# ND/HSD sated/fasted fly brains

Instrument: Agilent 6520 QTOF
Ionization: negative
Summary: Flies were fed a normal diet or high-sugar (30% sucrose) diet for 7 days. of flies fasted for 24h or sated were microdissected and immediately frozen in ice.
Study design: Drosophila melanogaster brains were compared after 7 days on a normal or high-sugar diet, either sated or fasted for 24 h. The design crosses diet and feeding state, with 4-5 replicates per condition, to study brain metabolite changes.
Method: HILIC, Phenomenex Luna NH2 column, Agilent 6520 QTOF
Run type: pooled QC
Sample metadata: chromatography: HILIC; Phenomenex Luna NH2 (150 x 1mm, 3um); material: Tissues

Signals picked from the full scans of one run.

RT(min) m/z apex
14.83 176.044 1.3e3
14.83 270.878 9.0e2
14.85 211.062 8.2e2
14.92 214.928 9.9e2
14.95 176.929 1.1e3
14.95 314.923 8.3e2
14.98 157.121 1.1e3
15.02 286.910 2.4e3
15.02 691.975 1.5e3
15.02 1030.013 1.3e3
15.02 807.992 8.6e2
15.02 984.004 7.7e2
15.02 1062.021 7.0e2
15.03 258.920 1.3e3
15.08 233.923 1.5e3
15.08 270.927 8.5e2
15.13 193.052 8.9e2
15.13 294.891 7.1e2
15.15 336.899 1.6e3
15.15 255.234 1.3e3
15.15 157.123 1.3e3
15.17 174.954 2.1e3
15.17 247.044 1.5e3
15.18 248.975 9.9e2
15.22 176.929 1.0e3
15.23 214.922 8.5e2
15.23 283.264 8.2e2
15.23 233.045 7.5e2
15.27 288.911 1.0e3
15.27 293.890 7.6e2
15.30 285.101 9.0e2
15.30 193.055 8.0e2
15.30 198.963 7.1e2
15.32 310.899 1.5e3
15.33 258.921 1.4e3
15.33 253.021 9.3e2
15.33 370.867 7.5e2
15.33 154.062 7.0e2
15.35 285.098 9.7e2
15.35 325.018 8.9e2
15.38 288.908 1.3e3
15.38 188.900 9.4e2
15.40 254.957 1.4e3
15.40 234.921 1.3e3
15.43 176.932 7.4e2
15.45 270.881 1.5e3
15.45 156.987 1.2e3
15.45 212.909 7.3e2
15.47 294.889 8.6e2
15.47 330.900 7.3e2
15.48 270.930 1.0e3
15.48 192.955 7.7e2
15.50 220.887 1.4e3
15.50 143.107 7.9e2
15.52 352.861 8.2e2
15.55 140.937 7.7e2
15.57 283.265 7.9e2
15.58 208.934 1.4e3
15.60 352.856 1.1e3
15.63 192.955 9.6e2
15.63 188.934 8.6e2
15.63 150.943 7.0e2
15.65 292.892 2.5e3
15.65 171.139 7.9e2
15.67 983.996 1.1e3
15.73 212.912 8.8e2
15.75 209.978 1.3e3
15.75 275.950 9.3e2
15.77 346.989 9.0e2
15.77 143.104 8.6e2
15.77 225.952 8.2e2
15.77 309.030 7.7e2
15.77 381.909 7.0e2
15.78 325.006 1.5e3
15.78 188.903 1.3e3
15.78 155.010 1.0e3
15.78 287.957 8.6e2
15.78 303.929 7.5e2
15.78 121.031 7.0e2
15.80 88.041 1.8e3
15.80 383.973 1.4e3
15.80 71.015 1.0e3
15.80 343.952 9.0e2
15.82 114.020 1.5e3
15.83 174.953 1.6e3
15.88 270.877 1.1e3
15.90 339.024 9.9e2
15.90 305.939 7.6e2
15.92 247.047 9.6e2
15.92 148.051 7.2e2
15.93 397.987 1.9e3
15.93 317.039 1.9e3
15.95 317.944 9.7e2
15.95 375.019 7.0e2
15.97 562.033 1.5e3
15.97 176.981 1.1e3
15.98 223.995 1.3e3
15.98 369.009 9.5e2
15.98 102.057 7.7e2
16.00 353.037 1.1e3
